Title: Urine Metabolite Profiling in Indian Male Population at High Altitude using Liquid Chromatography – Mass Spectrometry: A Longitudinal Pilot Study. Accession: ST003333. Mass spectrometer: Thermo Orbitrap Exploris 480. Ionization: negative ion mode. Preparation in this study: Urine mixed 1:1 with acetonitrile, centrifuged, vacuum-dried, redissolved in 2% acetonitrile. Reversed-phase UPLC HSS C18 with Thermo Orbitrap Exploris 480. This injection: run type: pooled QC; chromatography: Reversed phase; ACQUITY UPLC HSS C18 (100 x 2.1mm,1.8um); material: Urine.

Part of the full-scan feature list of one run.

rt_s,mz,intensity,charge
230,708.1425,5.5e6,1
230,164.0348,4.1e6,-
230,313.0557,3.8e6,-
230,252.0982,2.7e6,-
231,210.0403,4.6e6,-
231,707.1525,4.1e6,1
232,227.1031,1.4e7,-
232,389.0978,9.8e6,1
232,229.9762,6.2e6,-
232,333.0818,3.9e6,-
232,483.1970,3.2e6,-
232,447.0465,3.1e6,-
232,411.0798,3.0e6,-
232,471.9976,2.8e6,-
232,161.0451,2.5e6,-
233,188.9802,4.4e6,-
233,189.9852,4.3e6,-
233,609.0990,3.3e6,1
233,231.0867,3.1e6,-
233,944.2219,3.1e6,-
233,650.1742,2.7e6,1
233,139.0398,2.6e6,-
234,227.1031,1.9e7,1
234,245.1135,1.5e7,1
234,602.2186,9.8e6,1
234,126.0307,9.2e6,-
234,576.1013,6.7e6,1
234,175.0243,5.8e6,-
234,454.0648,3.4e6,-
234,276.0903,3.3e6,-
234,546.0910,3.0e6,-
236,315.0713,9.7e6,1
236,660.1765,3.6e6,1
237,531.2227,4.5e6,1
237,404.0281,2.7e6,-
238,327.0713,1.1e7,1
238,308.0767,1.0e7,1
238,259.0751,3.8e6,-
238,170.9676,3.4e6,-
238,246.0976,3.0e6,-
